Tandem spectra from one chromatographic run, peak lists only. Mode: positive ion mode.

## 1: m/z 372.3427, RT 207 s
159.112	191
185.090	107
187.107	194
201.124	166
226.155	182
244.165	999
245.170	207
300.192	117
331.197	831
332.199	128

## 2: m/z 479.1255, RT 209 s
199.180	639
227.175	366
228.180	87
236.092	138
249.160	135
253.118	999
254.120	117
277.154	106
452.919	105
453.251	95

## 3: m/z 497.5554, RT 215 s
182.081	331
253.165	999
270.192	554
283.128	436
341.265	267
369.258	478
397.728	204
441.949	455
442.283	232
479.259	198

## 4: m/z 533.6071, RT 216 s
199.108	222
227.102	313
257.124	395
259.092	238
356.145	488
358.160	197
455.212	334
467.734	269
476.739	999
477.241	423

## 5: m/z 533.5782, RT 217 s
227.102	342
257.124	457
356.144	402
368.155	291
442.282	253
455.212	329
467.734	327
476.739	999
477.241	434
489.273	276

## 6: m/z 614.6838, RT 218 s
199.181	389
200.103	182
204.098	241
227.175	999
228.179	146
275.135	356
313.187	252
340.259	575
388.218	213
411.295	276

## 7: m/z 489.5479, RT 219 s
182.081	368
253.165	999
270.191	515
283.128	558
341.264	314
369.260	756
389.732	225
452.256	526
452.758	340
471.264	225

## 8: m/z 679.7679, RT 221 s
199.180	118
227.176	139
279.133	999
280.137	167
296.196	71
366.166	177
383.229	115
453.198	98
570.279	60
643.341	55

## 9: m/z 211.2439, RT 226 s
154.074	501
167.154	319
183.149	999
194.118	505

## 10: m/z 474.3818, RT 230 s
223.106	312
240.097	160
242.150	208
283.060	999
328.233	215
354.176	189
357.209	173
371.204	179
408.722	153
439.265	160

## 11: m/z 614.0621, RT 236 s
213.160	697
216.098	661
258.108	792
259.092	599
276.119	670
295.140	467
313.150	906
412.218	575
428.249	999
541.334	693

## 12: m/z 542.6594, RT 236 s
171.113	540
217.137	598
228.135	618
254.148	569
311.171	999
328.691	761
329.185	679
382.245	700
410.245	672
460.250	569

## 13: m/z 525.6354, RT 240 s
245.128	388
292.140	292
303.163	969
317.160	521
317.661	202
361.197	434
366.695	269
389.192	999
390.194	196
426.223	286

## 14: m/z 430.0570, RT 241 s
211.144	114
253.166	999
254.168	132
270.193	391
303.163	108
318.148	168
341.262	113
352.232	250
369.258	121
426.281	129

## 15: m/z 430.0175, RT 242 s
253.165	999
254.168	233
270.191	312
295.185	203
297.194	215
318.148	244
341.265	251
352.231	251
414.728	215
426.282	284

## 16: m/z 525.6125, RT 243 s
245.129	189
264.144	201
292.139	405
303.163	999
317.160	454
352.697	215
361.197	359
366.695	198
389.192	787
426.224	300

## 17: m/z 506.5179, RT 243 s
171.113	161
219.149	900
220.153	134
247.144	999
248.148	251
249.123	132
260.160	172
303.163	87
346.211	264
347.216	162

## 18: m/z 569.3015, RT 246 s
227.102	255
239.114	147
257.125	346
356.144	408
455.212	245
467.733	175
476.740	999
477.240	550
477.742	159
498.265	138

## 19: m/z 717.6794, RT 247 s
226.118	297
280.130	53
340.161	157
341.146	63
390.177	53
408.186	75
476.739	57
488.213	136
505.239	999
506.241	301

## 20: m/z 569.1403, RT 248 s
227.102	251
257.123	269
356.144	341
385.182	118
455.212	257
467.733	201
468.235	135
476.739	999
477.241	443
477.742	130

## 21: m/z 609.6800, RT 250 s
185.129	148
443.735	999
444.235	369
444.736	103
512.245	191
517.268	270
517.770	142
518.270	144
573.815	123
574.316	135

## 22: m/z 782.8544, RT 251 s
213.160	113
226.119	103
326.244	204
327.247	45
341.144	52
358.172	999
359.174	155
425.311	96
457.239	108

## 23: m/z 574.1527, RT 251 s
212.102	344
244.093	159
261.119	363
308.172	782
324.119	213
341.145	498
351.212	146
358.171	999
359.174	201
379.209	707

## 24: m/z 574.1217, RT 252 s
212.104	341
244.092	174
261.119	450
308.171	623
341.145	506
351.212	204
358.171	999
359.174	240
379.208	815
380.213	223

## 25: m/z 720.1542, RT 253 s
249.159	999
277.154	615
486.253	188
562.769	307
563.265	373
563.767	328
582.286	243
619.310	265
619.805	200
638.832	181

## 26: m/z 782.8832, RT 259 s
226.118	102
227.176	109
261.119	41
326.243	195
327.246	43
341.145	51
358.172	999
359.174	165
425.311	69
457.239	90

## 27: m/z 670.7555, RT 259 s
199.107	79
199.180	109
227.175	387
274.140	999
275.142	129
298.212	856
299.215	167
369.286	155
373.207	99
397.280	206

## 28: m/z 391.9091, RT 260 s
199.180	538
226.119	193
227.175	999
228.178	118
244.093	118
261.118	171
274.141	116
326.243	302
341.145	178
358.171	180

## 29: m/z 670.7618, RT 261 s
199.181	102
227.175	316
274.139	999
275.142	127
298.212	672
299.215	155
369.285	133
373.207	65
397.280	232
573.810	64

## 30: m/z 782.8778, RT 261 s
226.119	157
227.176	117
261.119	81
326.243	218
341.147	85
358.172	999
359.174	227
457.239	99
566.771	75
567.277	74

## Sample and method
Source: Sorangium cellulosum
Mass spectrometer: maXis 4G
Run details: medium: A medium; extract: culture extract; strain: So ceGT47; method: auto-MS2
Dataset: Sorangium cellulosum So ce38 and So ceGT47, various media, auto-MS2 and SPL-MS2
MassIVE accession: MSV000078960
